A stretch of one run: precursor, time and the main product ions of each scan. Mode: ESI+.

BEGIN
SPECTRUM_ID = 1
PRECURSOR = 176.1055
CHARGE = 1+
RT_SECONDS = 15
Product m/z, Abundance (%)
81.0712, 6
82.0539, 32
88.0229, 29
91.0552, 5
93.0458, 11
94.0537, 11
95.0614, 9
105.0712, 9
107.0502, 6
108.0698, 26
119.0870, 7
121.0657, 6
131.0871, 17
133.1023, 5
134.0730, 44
135.0792, 100
149.0247, 7
149.0615, 8
149.0963, 5
150.0558, 6
159.0831, 5
176.1056, 73
END

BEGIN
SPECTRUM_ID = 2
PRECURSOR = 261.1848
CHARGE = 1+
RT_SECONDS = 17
Product m/z, Abundance (%)
77.9206, 4
101.0746, 4
113.0612, 6
131.0717, 5
149.0235, 40
205.1261, 6
261.1845, 100
END

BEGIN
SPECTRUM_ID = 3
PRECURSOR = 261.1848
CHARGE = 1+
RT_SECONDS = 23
Product m/z, Abundance (%)
109.0795, 4
116.0541, 5
149.0235, 32
205.1244, 10
261.1850, 100
END

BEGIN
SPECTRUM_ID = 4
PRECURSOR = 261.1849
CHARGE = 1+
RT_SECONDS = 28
Product m/z, Abundance (%)
145.0664, 5
149.0254, 58
205.1255, 8
261.1847, 100
END

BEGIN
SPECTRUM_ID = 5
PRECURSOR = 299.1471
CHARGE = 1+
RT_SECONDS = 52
Product m/z, Abundance (%)
87.0452, 6
89.0612, 7
95.0504, 3
97.0659, 3
99.0456, 7
140.1452, 24
141.1486, 7
157.0194, 3
173.0144, 3
185.2037, 3
187.0305, 10
191.0253, 3
203.0251, 7
205.0415, 8
215.0597, 3
221.0357, 3
252.9857, 3
255.0570, 3
273.0672, 3
276.0010, 4
283.1755, 4
299.1514, 100
END

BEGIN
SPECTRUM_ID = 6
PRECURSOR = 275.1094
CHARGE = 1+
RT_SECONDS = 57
Product m/z, Abundance (%)
97.0656, 2
99.0450, 4
107.0866, 3
115.0882, 2
118.0480, 2
125.0976, 5
143.1084, 4
149.0254, 6
153.0930, 4
167.0719, 2
169.0878, 2
171.0878, 12
180.0930, 6
195.1000, 4
199.0667, 4
205.0881, 2
217.0778, 5
217.1075, 2
223.0995, 2
241.1102, 4
259.1195, 11
275.1098, 100
END

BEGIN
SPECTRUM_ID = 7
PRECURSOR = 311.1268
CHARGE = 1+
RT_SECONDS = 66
Product m/z, Abundance (%)
84.9602, 13
114.0918, 11
149.0250, 3
188.0594, 8
198.0466, 15
206.0730, 4
216.0257, 4
216.0543, 100
217.0572, 8
234.0648, 24
END

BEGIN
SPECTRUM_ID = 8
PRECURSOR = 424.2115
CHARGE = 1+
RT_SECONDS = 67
Product m/z, Abundance (%)
84.9607, 5
198.0467, 14
216.0542, 100
217.0609, 9
234.0649, 23
311.0945, 3
311.1272, 40
312.1359, 7
329.1416, 3
END

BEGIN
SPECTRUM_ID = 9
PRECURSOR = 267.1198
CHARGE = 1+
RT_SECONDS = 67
Product m/z, Abundance (%)
81.0710, 33
95.0505, 74
95.0866, 55
97.0661, 35
99.0453, 100
99.0819, 35
107.0869, 29
109.0662, 62
114.0928, 85
120.0818, 27
123.0815, 53
125.0613, 36
135.0820, 30
136.0634, 75
162.0932, 34
166.0886, 79
167.1089, 28
189.1295, 29
209.0818, 87
209.1201, 64
249.1512, 58
251.1296, 33
END

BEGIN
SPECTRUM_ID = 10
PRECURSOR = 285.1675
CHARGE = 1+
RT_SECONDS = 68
Product m/z, Abundance (%)
89.0605, 3
99.0454, 4
107.0869, 2
114.0928, 5
114.1037, 4
116.0716, 3
125.0609, 2
130.0990, 5
133.0874, 2
158.0945, 3
182.1566, 17
184.1722, 7
185.0501, 3
187.0306, 4
203.0601, 3
215.0615, 2
228.1624, 4
239.1519, 4
241.0783, 5
267.1613, 5
270.1848, 2
285.1664, 100
END

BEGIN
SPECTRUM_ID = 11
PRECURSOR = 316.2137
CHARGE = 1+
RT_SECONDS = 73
Product m/z, Abundance (%)
84.0819, 4
85.0296, 4
85.0659, 4
86.0974, 6
87.0455, 35
97.0662, 7
99.0454, 8
102.0926, 4
106.0381, 3
115.0408, 3
121.0665, 3
132.1031, 3
141.0929, 10
149.0600, 19
150.0652, 16
159.0676, 19
165.0560, 3
175.0988, 11
176.0942, 19
216.1230, 91
217.1269, 15
316.2117, 100
END

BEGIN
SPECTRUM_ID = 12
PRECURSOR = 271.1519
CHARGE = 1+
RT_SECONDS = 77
Product m/z, Abundance (%)
81.0711, 3
84.9611, 7
87.0453, 3
95.0505, 3
95.0865, 3
97.0661, 3
99.0454, 10
109.0662, 3
111.0816, 2
113.0611, 2
114.0928, 7
123.0452, 3
123.0820, 4
125.0609, 3
147.0461, 7
153.0923, 2
187.0304, 5
192.9133, 5
225.0459, 4
227.1778, 7
243.0582, 8
271.1512, 100
END

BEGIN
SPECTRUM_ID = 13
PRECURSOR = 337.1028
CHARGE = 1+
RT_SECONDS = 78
Product m/z, Abundance (%)
97.0662, 25
160.8342, 28
179.9004, 27
181.0519, 32
184.1717, 100
206.0938, 42
305.1183, 32
321.0669, 31
END

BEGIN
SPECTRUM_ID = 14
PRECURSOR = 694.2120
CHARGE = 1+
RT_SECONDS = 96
Product m/z, Abundance (%)
123.0456, 6
139.0389, 100
140.0437, 7
151.0405, 4
163.0391, 8
179.0338, 10
245.0482, 6
259.0604, 10
269.0474, 4
271.0639, 5
283.0598, 26
284.0637, 7
287.0547, 20
288.0629, 4
299.0550, 13
301.0703, 20
302.0800, 6
421.0905, 17
422.1023, 6
439.1030, 17
440.1123, 4
591.1505, 9
END

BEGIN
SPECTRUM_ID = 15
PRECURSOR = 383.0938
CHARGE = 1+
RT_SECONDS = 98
Product m/z, Abundance (%)
85.0295, 4
99.0452, 2
107.0869, 1
123.0451, 2
127.0403, 5
127.9646, 1
138.0560, 1
139.0408, 5
139.0770, 1
145.0514, 4
153.0925, 2
171.0790, 1
171.1037, 5
181.0519, 5
187.1348, 2
203.1315, 1
234.1269, 1
249.0791, 1
252.1153, 1
252.1385, 7
257.0722, 2
383.0938, 100
END

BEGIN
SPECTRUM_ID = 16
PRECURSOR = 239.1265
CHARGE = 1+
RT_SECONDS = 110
Product m/z, Abundance (%)
93.0704, 9
95.0496, 21
97.0652, 10
99.0444, 22
107.0859, 11
109.0652, 15
111.0807, 14
123.0806, 19
125.0597, 10
135.0805, 11
153.0909, 10
161.0960, 9
163.0753, 13
163.1119, 11
165.0909, 12
179.1064, 15
181.0494, 9
181.0856, 11
217.0379, 11
221.1164, 14
223.0996, 9
239.1255, 100
END

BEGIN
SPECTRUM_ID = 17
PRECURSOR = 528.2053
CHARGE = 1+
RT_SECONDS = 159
Product m/z, Abundance (%)
140.0467, 2
155.0702, 4
181.0494, 100
182.0528, 11
199.0600, 9
325.0914, 7
343.1021, 6
END

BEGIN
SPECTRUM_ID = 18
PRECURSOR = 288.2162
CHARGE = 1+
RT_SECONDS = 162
Product m/z, Abundance (%)
81.0706, 56
95.0507, 61
95.0860, 67
97.0654, 52
99.0444, 93
107.0861, 72
109.0653, 61
109.1028, 58
111.0822, 50
121.1030, 47
123.0821, 58
125.0978, 58
128.0708, 47
133.1014, 47
135.0444, 47
137.0963, 48
149.0962, 77
167.1092, 65
174.0763, 47
207.1382, 95
225.1520, 100
253.1433, 71
END

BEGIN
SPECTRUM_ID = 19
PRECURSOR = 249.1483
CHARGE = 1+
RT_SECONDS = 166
Product m/z, Abundance (%)
85.0653, 26
93.0704, 33
99.0445, 28
105.0703, 26
107.0859, 26
109.0652, 31
111.0807, 30
123.0806, 38
125.0964, 31
131.0857, 31
133.1030, 36
135.0805, 28
145.1013, 27
149.0961, 29
159.0805, 37
169.1248, 28
187.0753, 29
189.1303, 29
191.1063, 33
231.1378, 32
233.1535, 29
249.1512, 100
END

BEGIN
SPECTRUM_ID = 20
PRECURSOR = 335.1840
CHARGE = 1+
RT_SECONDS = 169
Product m/z, Abundance (%)
81.0706, 3
85.0663, 3
93.0713, 2
95.0497, 3
95.0859, 3
97.0654, 2
99.0445, 4
107.0861, 3
109.0652, 4
111.0808, 3
119.0858, 2
123.0809, 3
125.0978, 3
127.0407, 2
127.0756, 3
133.1032, 2
135.0806, 3
145.0859, 3
207.1379, 2
251.1254, 5
317.1783, 3
335.1826, 100
END

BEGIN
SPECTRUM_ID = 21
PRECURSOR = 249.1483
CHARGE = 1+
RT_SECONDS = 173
Product m/z, Abundance (%)
81.0705, 26
93.0704, 24
95.0496, 23
99.0445, 30
105.0704, 25
107.0859, 25
109.0651, 31
119.0872, 22
121.0651, 24
123.0805, 27
131.0856, 24
133.1012, 31
135.0821, 20
145.1011, 30
159.0807, 20
163.1117, 41
173.0960, 26
189.1272, 28
191.1064, 31
231.1376, 22
233.1534, 28
249.1513, 100
END

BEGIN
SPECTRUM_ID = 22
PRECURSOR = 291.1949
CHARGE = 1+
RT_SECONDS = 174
Product m/z, Abundance (%)
85.0653, 55
93.0704, 56
95.0860, 82
99.0445, 100
107.0859, 82
109.0664, 78
109.1014, 61
119.0857, 60
121.1013, 50
123.0442, 51
123.0806, 87
125.0962, 89
127.1119, 100
133.1013, 58
135.0822, 66
139.0408, 79
145.1012, 62
147.1169, 54
149.0960, 67
155.1087, 62
163.1117, 79
189.1274, 51
END

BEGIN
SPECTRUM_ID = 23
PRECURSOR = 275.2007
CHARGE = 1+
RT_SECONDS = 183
Product m/z, Abundance (%)
81.0704, 35
93.0703, 46
95.0859, 56
97.0652, 35
99.0445, 63
105.0702, 38
107.0859, 55
109.0652, 36
109.1015, 77
111.0807, 56
119.0858, 49
121.1013, 45
123.0806, 58
125.0961, 42
133.1012, 51
135.0805, 75
135.1169, 43
147.1169, 66
149.0233, 43
149.0960, 100
159.1190, 38
189.1273, 38
END

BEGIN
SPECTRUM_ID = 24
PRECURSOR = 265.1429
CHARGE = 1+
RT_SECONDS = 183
Product m/z, Abundance (%)
85.0653, 21
93.0703, 24
95.0506, 26
95.0860, 21
99.0444, 47
105.0702, 23
107.0870, 27
109.0651, 34
119.0856, 24
121.0650, 23
121.1015, 24
123.0805, 28
135.0804, 22
161.0960, 28
191.1064, 22
205.1255, 21
209.1171, 25
231.1377, 27
233.1147, 23
247.1323, 24
249.1522, 38
265.1418, 100
END

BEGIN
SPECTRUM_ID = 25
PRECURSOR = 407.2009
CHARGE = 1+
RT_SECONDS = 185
Product m/z, Abundance (%)
81.0713, 4
85.0653, 4
93.0703, 4
95.0506, 6
95.0860, 5
97.0652, 5
99.0445, 8
107.0858, 6
109.0664, 7
123.0807, 8
125.0977, 8
127.0755, 4
135.0804, 5
141.0909, 4
153.0932, 5
163.1119, 4
165.0910, 4
167.0723, 4
181.0499, 5
251.1250, 9
389.2001, 9
407.2024, 100
END

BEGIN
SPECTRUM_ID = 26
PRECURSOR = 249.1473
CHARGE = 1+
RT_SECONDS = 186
Product m/z, Abundance (%)
81.0712, 16
85.0653, 23
93.0703, 22
95.0860, 15
99.0444, 22
105.0701, 15
107.0859, 20
109.0651, 26
119.0858, 16
121.0649, 16
121.1014, 16
123.0807, 20
131.0872, 22
133.1011, 15
135.0805, 16
145.1012, 22
159.0804, 16
171.1191, 17
189.1273, 22
191.1063, 23
231.1379, 17
249.1507, 100
END

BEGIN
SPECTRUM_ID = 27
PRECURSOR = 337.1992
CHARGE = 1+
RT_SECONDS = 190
Product m/z, Abundance (%)
81.0704, 4
93.0704, 4
95.0497, 5
95.0860, 5
97.0663, 4
99.0456, 8
101.0601, 5
107.0859, 5
109.0663, 8
111.0807, 5
119.0872, 3
123.0805, 5
125.0978, 6
133.1012, 4
135.0822, 5
137.0961, 4
149.0981, 5
151.0754, 4
153.0912, 5
165.0910, 4
319.1947, 5
337.1980, 100
END

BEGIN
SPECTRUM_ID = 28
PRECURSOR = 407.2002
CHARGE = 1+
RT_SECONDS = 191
Product m/z, Abundance (%)
93.0705, 46
95.0507, 56
95.0860, 41
97.0652, 46
99.0445, 100
105.0714, 44
107.0859, 64
109.0651, 78
111.0821, 42
119.0857, 52
123.0807, 62
125.0963, 74
127.0756, 43
135.0821, 49
137.0979, 40
149.0961, 51
165.0910, 58
181.0497, 51
201.1305, 41
208.0729, 52
251.1292, 45
389.1927, 70
END

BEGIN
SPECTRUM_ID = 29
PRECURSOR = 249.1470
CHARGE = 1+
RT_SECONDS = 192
Product m/z, Abundance (%)
81.0704, 12
85.0662, 20
93.0704, 25
95.0860, 14
99.0445, 23
105.0702, 18
107.0859, 18
109.0652, 18
119.0871, 13
123.0805, 21
125.0964, 18
131.0856, 14
133.1012, 24
135.0805, 15
145.1013, 15
147.1188, 15
149.0960, 12
151.1118, 13
157.1034, 12
175.1116, 16
233.1535, 15
249.1503, 100
END

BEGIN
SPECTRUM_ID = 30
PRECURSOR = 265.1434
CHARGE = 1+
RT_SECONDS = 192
Product m/z, Abundance (%)
85.0653, 50
93.0703, 56
95.0496, 45
95.0860, 35
99.0445, 84
107.0859, 39
109.0651, 56
121.1013, 45
123.0806, 46
135.0822, 33
137.0960, 38
145.0647, 43
149.0980, 35
165.0909, 57
173.0597, 71
205.0859, 54
209.1167, 43
217.0860, 43
231.1378, 34
247.1323, 56
249.1480, 43
265.1466, 100
END

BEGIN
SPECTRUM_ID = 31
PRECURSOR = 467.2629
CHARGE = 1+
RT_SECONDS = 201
Product m/z, Abundance (%)
93.0703, 5
95.0506, 6
95.0858, 5
99.0444, 9
107.0858, 6
109.0652, 8
123.0804, 6
125.0977, 8
133.1030, 5
135.0809, 5
165.0903, 7
223.1347, 5
251.1290, 7
265.1402, 8
309.1724, 5
351.1771, 12
365.1935, 5
407.1305, 5
409.2184, 8
449.2531, 12
450.2551, 5
467.2607, 100
END

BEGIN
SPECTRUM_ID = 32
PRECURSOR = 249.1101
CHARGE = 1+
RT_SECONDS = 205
Product m/z, Abundance (%)
81.0705, 58
85.0653, 80
93.0704, 87
95.0496, 54
95.0860, 55
99.0445, 100
105.0702, 52
107.0495, 94
107.0858, 68
109.0651, 79
119.0857, 59
121.0650, 69
121.1013, 56
123.0806, 85
125.0965, 56
133.1012, 66
135.0822, 55
145.1031, 65
149.0233, 80
149.0960, 62
175.1116, 64
233.1538, 78
END

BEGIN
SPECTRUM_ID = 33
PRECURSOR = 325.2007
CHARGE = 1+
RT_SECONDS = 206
Product m/z, Abundance (%)
81.0704, 51
83.0497, 52
93.0703, 65
95.0496, 53
95.0860, 91
97.0652, 59
99.0445, 100
107.0858, 68
109.0650, 72
109.1015, 59
119.0856, 49
123.0805, 98
125.0962, 70
127.1119, 56
135.0805, 56
137.0597, 48
149.0232, 62
165.0932, 49
183.1016, 95
267.1588, 64
289.1842, 49
325.2034, 54
END

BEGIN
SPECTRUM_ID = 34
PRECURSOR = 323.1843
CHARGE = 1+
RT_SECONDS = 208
Product m/z, Abundance (%)
81.0704, 17
83.0497, 18
91.0557, 16
93.0703, 21
95.0496, 23
95.0859, 20
97.0652, 21
99.0444, 30
107.0858, 23
109.0663, 25
111.0807, 17
121.0648, 15
123.0805, 26
125.0961, 20
127.1119, 15
135.0803, 30
137.0961, 15
141.0908, 26
149.0982, 21
153.0909, 21
305.1790, 15
323.1825, 100
END

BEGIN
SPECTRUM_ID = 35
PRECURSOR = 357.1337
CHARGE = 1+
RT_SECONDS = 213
Product m/z, Abundance (%)
81.0704, 51
95.0496, 46
95.0860, 68
99.0445, 45
107.0858, 48
109.0652, 47
109.1016, 40
111.0807, 42
123.0806, 45
125.0962, 59
137.0597, 87
149.0235, 45
151.0390, 51
151.0755, 40
167.0701, 45
177.0889, 54
203.0733, 66
209.1204, 46
254.2113, 71
295.0965, 42
295.1902, 64
327.1223, 100
END

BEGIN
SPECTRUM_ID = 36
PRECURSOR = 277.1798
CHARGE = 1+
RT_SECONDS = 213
Product m/z, Abundance (%)
81.0704, 31
93.0703, 37
95.0859, 52
99.0444, 23
105.0701, 21
107.0858, 38
109.0651, 22
109.1014, 34
119.0856, 29
121.1013, 30
127.1118, 23
133.1012, 36
135.1169, 18
145.1031, 31
147.1187, 21
149.0232, 53
149.0961, 21
149.1347, 18
159.1168, 23
173.1325, 34
237.0907, 21
277.1823, 100
END

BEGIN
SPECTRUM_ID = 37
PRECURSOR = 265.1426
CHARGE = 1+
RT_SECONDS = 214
Product m/z, Abundance (%)
95.0495, 17
95.0860, 18
99.0445, 28
107.0859, 20
109.0651, 21
119.0872, 15
121.1013, 19
123.0806, 16
127.1117, 25
145.0649, 16
145.1012, 16
155.1066, 19
163.1139, 15
167.0683, 18
167.1066, 15
173.0597, 36
205.0859, 29
207.1014, 19
209.1172, 20
231.1377, 19
249.1524, 21
265.1409, 100
END

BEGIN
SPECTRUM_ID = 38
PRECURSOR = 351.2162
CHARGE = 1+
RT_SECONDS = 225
Product m/z, Abundance (%)
93.0703, 11
95.0860, 11
99.0444, 24
101.0612, 8
107.0859, 14
109.0651, 10
111.0807, 8
119.0872, 9
121.1013, 9
123.0806, 13
125.0598, 8
125.0962, 21
135.0804, 9
139.0752, 8
149.0961, 11
167.1068, 11
183.1017, 12
209.1202, 17
293.1740, 8
315.1955, 9
333.2048, 19
351.2202, 100
END

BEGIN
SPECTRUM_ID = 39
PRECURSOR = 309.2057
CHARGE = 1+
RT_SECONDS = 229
Product m/z, Abundance (%)
81.0705, 42
93.0704, 54
95.0860, 48
99.0445, 83
99.0809, 55
107.0859, 69
109.0651, 45
109.1015, 62
119.0872, 42
121.1013, 47
123.0807, 73
125.0962, 79
127.1118, 66
137.0979, 41
149.0961, 55
151.1117, 46
163.1118, 47
167.0704, 47
205.1224, 41
273.1893, 51
291.1947, 100
309.2095, 74
END

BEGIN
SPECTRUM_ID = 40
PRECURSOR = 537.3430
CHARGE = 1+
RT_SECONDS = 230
Product m/z, Abundance (%)
81.0705, 3
89.0604, 4
93.0713, 4
95.0496, 4
95.0859, 3
97.0653, 3
99.0447, 3
107.0858, 4
109.0651, 4
109.1027, 3
121.1013, 3
123.0806, 4
125.0963, 5
131.0507, 2
135.0803, 3
137.0597, 6
149.0963, 4
153.0910, 3
167.0701, 3
177.0545, 3
519.3376, 4
537.3421, 100
END

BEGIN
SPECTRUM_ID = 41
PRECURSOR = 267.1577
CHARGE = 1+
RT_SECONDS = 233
Product m/z, Abundance (%)
81.0704, 13
85.0653, 10
93.0704, 13
95.0860, 17
97.0652, 9
99.0445, 17
107.0858, 16
109.0651, 12
109.1015, 9
121.1013, 12
123.0806, 14
125.0962, 11
133.1012, 9
145.1030, 9
163.1118, 9
183.1013, 9
191.1065, 9
209.1172, 16
231.1379, 14
233.1535, 10
249.1482, 15
267.1565, 100
END

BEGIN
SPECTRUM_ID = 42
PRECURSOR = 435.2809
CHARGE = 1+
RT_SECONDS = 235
Product m/z, Abundance (%)
81.0704, 4
93.0702, 4
95.0858, 4
99.0445, 6
107.0858, 4
109.0651, 4
121.0649, 5
123.0805, 5
125.0962, 7
127.0753, 4
135.0803, 4
141.0911, 4
149.0598, 6
149.0956, 5
153.0908, 5
167.0702, 7
177.0544, 6
181.0495, 6
181.0856, 4
209.0806, 8
377.2300, 6
435.2778, 100
END

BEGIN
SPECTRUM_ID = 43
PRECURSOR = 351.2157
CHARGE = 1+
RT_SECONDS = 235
Product m/z, Abundance (%)
81.0712, 12
85.0654, 12
93.0704, 17
95.0496, 11
95.0860, 17
99.0444, 22
107.0858, 17
109.0664, 14
111.0808, 11
119.0858, 13
121.1027, 12
123.0806, 15
125.0961, 19
133.1013, 11
135.0806, 13
149.0962, 11
153.0911, 11
163.1140, 11
165.0907, 11
209.1170, 11
333.2112, 12
351.2202, 100
END

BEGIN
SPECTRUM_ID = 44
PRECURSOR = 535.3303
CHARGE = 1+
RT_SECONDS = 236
Product m/z, Abundance (%)
81.0706, 3
93.0704, 4
95.0495, 3
107.0859, 4
109.0652, 3
109.1015, 3
123.0805, 3
125.0962, 7
137.0595, 5
149.0962, 3
153.0912, 3
227.1269, 5
251.1254, 4
309.1665, 6
335.1829, 4
379.2096, 3
387.2002, 3
419.2431, 5
477.2859, 5
517.3176, 5
519.3336, 3
535.3281, 100
END

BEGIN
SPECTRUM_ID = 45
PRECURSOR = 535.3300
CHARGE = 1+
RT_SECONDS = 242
Product m/z, Abundance (%)
81.0703, 5
93.0703, 5
95.0495, 4
95.0859, 6
99.0444, 4
107.0859, 6
109.0653, 4
111.0804, 4
123.0805, 4
125.0960, 7
137.0598, 6
149.0959, 5
153.0909, 4
309.1664, 5
335.1822, 7
379.2106, 4
393.2272, 4
401.2194, 4
419.2431, 5
477.2866, 5
517.3185, 4
535.3284, 100
END

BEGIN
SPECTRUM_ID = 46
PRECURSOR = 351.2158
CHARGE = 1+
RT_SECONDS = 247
Product m/z, Abundance (%)
81.0713, 4
85.0654, 4
93.0704, 6
95.0861, 6
99.0445, 6
99.0808, 4
105.0714, 3
107.0860, 6
109.0664, 5
109.1016, 4
111.0822, 3
119.0858, 4
121.1016, 3
123.0806, 5
125.0963, 4
135.0823, 3
137.0963, 3
147.1172, 3
149.0960, 4
167.1090, 3
333.2105, 4
351.2141, 100
END

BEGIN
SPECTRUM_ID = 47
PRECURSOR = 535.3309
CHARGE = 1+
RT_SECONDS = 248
Product m/z, Abundance (%)
81.0705, 6
93.0704, 5
95.0497, 5
95.0859, 6
99.0443, 5
107.0860, 8
109.1014, 5
119.0857, 4
121.1014, 4
123.0807, 5
125.0961, 9
133.1013, 5
137.0599, 6
149.0964, 4
227.1273, 6
309.1680, 4
335.1822, 9
393.2260, 5
419.2419, 6
477.2843, 9
517.3232, 5
535.3281, 100
END

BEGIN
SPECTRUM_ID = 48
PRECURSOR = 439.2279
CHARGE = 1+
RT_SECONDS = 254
Product m/z, Abundance (%)
81.0713, 13
83.0861, 10
93.0713, 15
95.0496, 11
95.0859, 19
97.0652, 9
107.0859, 15
109.0651, 11
109.1015, 16
115.0770, 9
121.1029, 9
123.0809, 12
125.0963, 18
127.1119, 11
133.1015, 11
135.0822, 9
149.0960, 13
163.1119, 11
211.0942, 12
213.1153, 11
227.1277, 16
439.2285, 100
END

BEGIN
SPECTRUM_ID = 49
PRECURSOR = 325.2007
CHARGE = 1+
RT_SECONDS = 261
Product m/z, Abundance (%)
81.0705, 74
83.0498, 60
93.0703, 69
95.0860, 92
99.0445, 82
99.0808, 60
107.0859, 100
109.0651, 76
109.1027, 73
111.0808, 47
121.1029, 50
123.0807, 74
125.0961, 65
135.0822, 55
137.0962, 53
141.0929, 69
149.0253, 82
149.0963, 47
153.0910, 52
289.1846, 62
307.1951, 59
325.2046, 54
END

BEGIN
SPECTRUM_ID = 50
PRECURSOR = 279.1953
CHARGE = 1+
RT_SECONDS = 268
Product m/z, Abundance (%)
81.0705, 41
93.0703, 28
95.0496, 24
95.0859, 45
99.0444, 27
99.0808, 24
105.0702, 24
107.0859, 28
109.0664, 31
109.1015, 27
111.0809, 17
119.0872, 17
121.1013, 17
123.0807, 20
133.1012, 16
135.0805, 15
135.1185, 17
149.0233, 100
151.1118, 38
153.0911, 15
163.1117, 17
261.1889, 19
END

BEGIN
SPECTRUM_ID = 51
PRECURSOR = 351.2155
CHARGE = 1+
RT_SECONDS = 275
Product m/z, Abundance (%)
81.0705, 15
93.0704, 16
95.0495, 8
95.0860, 15
97.0651, 8
99.0446, 9
99.0809, 13
105.0702, 9
107.0858, 15
109.0653, 9
109.1015, 11
111.0821, 8
121.1016, 9
123.0820, 9
125.0961, 11
133.1011, 8
147.1189, 8
149.0234, 20
151.1117, 9
163.1117, 8
291.1937, 8
351.2144, 100
END

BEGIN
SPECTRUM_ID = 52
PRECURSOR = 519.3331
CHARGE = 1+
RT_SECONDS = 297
Product m/z, Abundance (%)
81.0705, 12
93.0704, 10
95.0496, 8
95.0861, 15
97.0653, 7
104.1074, 7
107.0858, 14
109.0650, 8
109.1015, 15
111.0809, 8
113.0601, 8
121.1029, 7
123.0821, 7
125.0962, 15
127.1118, 6
133.1011, 8
135.0805, 7
143.1068, 6
149.0254, 7
149.0961, 7
184.0734, 10
519.3317, 100
END

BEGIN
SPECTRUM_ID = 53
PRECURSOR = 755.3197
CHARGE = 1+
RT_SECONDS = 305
Product m/z, Abundance (%)
107.0858, 2
125.0962, 3
227.1272, 4
297.1303, 3
337.1043, 9
338.1076, 2
369.1587, 2
381.1881, 23
382.1911, 5
441.1512, 4
441.2093, 100
442.2126, 26
443.2155, 3
END

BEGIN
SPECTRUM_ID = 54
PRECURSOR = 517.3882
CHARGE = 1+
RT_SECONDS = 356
Product m/z, Abundance (%)
83.0868, 4
89.0603, 8
95.0870, 6
97.1024, 2
109.1029, 4
125.0978, 4
133.0876, 6
151.0986, 6
189.1152, 4
227.1272, 7
245.1420, 6
313.2786, 5
347.3156, 18
348.3243, 5
392.3268, 4
392.3733, 100
393.3767, 30
483.3770, 5
END

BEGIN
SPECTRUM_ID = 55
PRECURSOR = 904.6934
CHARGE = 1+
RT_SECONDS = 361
Product m/z, Abundance (%)
81.0711, 19
83.0866, 8
85.1022, 6
89.0611, 21
95.0871, 22
97.1026, 20
101.0974, 8
109.1026, 7
115.0769, 9
115.1133, 58
117.0926, 54
121.1025, 9
173.1561, 100
174.1591, 8
175.1344, 7
312.0620, 6
447.3547, 9
603.5446, 27
604.5471, 7
605.5480, 48
606.5655, 19
809.5744, 23
END

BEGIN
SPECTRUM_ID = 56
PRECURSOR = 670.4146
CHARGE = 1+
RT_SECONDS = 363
Product m/z, Abundance (%)
89.0603, 4
545.2867, 3
545.3217, 4
545.4022, 100
546.4054, 35
547.4086, 4
589.4281, 23
590.4317, 16
591.4343, 5
END

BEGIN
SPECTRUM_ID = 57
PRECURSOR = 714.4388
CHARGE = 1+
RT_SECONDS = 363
Product m/z, Abundance (%)
589.4282, 100
590.4315, 40
591.4339, 5
633.4540, 12
634.4587, 8
635.4584, 2
END

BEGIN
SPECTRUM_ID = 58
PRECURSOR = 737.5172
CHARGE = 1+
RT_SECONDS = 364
Product m/z, Abundance (%)
85.0775, 6
85.1027, 6
87.0454, 5
89.0602, 38
112.0878, 2
115.0769, 2
117.0925, 7
133.0876, 27
177.1123, 10
371.2341, 2
501.3744, 13
502.3796, 10
503.3879, 2
545.4136, 7
546.4201, 5
567.4480, 14
568.4583, 4
612.5040, 100
613.5072, 42
614.5226, 5
656.5323, 12
657.5468, 7
END

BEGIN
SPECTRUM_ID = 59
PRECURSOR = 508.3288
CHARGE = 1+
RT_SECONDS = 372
Product m/z, Abundance (%)
85.0771, 2
87.0927, 2
89.0603, 10
133.0878, 6
383.3130, 100
384.3161, 28
385.3239, 2
427.3395, 49
428.3427, 45
429.3456, 10
463.2758, 2
END

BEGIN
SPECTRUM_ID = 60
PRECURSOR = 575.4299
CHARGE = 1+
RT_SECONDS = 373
Product m/z, Abundance (%)
81.0712, 4
85.0771, 8
87.0450, 4
89.0603, 33
95.0871, 5
97.1024, 4
110.0724, 5
114.1040, 4
115.1129, 5
117.0925, 8
133.0877, 26
173.1557, 16
175.1355, 5
177.1140, 4
195.1238, 6
405.3574, 54
406.3654, 12
450.4156, 100
451.4182, 36
494.4501, 4
495.4497, 8
522.2122, 4
END

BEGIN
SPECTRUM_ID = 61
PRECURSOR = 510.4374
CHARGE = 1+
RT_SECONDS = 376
Product m/z, Abundance (%)
83.0868, 7
84.0808, 2
85.0771, 3
85.1026, 16
87.0453, 7
89.0602, 100
90.0639, 3
95.0869, 4
97.1026, 4
111.1182, 4
112.0870, 2
117.0920, 2
133.0877, 48
177.1120, 17
283.1748, 15
299.2975, 3
472.1046, 2
476.4149, 3
493.4176, 13
494.4130, 3
END

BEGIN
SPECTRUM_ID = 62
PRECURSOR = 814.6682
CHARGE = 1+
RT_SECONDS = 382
Product m/z, Abundance (%)
85.0771, 8
87.0452, 11
89.0612, 24
101.0785, 6
115.0764, 8
117.0923, 19
118.8725, 6
129.0922, 9
131.1068, 100
143.1076, 9
145.1243, 22
149.1193, 23
175.1359, 6
203.1664, 8
221.1789, 7
275.2258, 7
643.6206, 6
736.5463, 6
END

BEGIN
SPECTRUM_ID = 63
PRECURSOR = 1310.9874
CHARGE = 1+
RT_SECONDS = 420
Product m/z, Abundance (%)
101.0969, 5
115.0770, 5
115.1133, 67
116.1163, 4
117.0913, 37
118.0960, 3
173.1560, 100
174.1591, 6
175.1358, 12
231.1991, 12
233.1772, 3
285.7990, 3
447.3533, 5
467.9639, 3
476.3634, 3
920.4687, 4
1132.8395, 3
1147.6378, 4
1150.6991, 3
END

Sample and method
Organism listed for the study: Bike
Acquired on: Q Exactive
Preparation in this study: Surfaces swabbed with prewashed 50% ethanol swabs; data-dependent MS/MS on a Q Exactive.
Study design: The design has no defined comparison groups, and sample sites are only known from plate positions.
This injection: material: swab of bike, helmet or lock surface; setting: bike and helmet surfaces; extract: 50% ethanol swab
Study: Wide MS Course Human Habitat Group 1
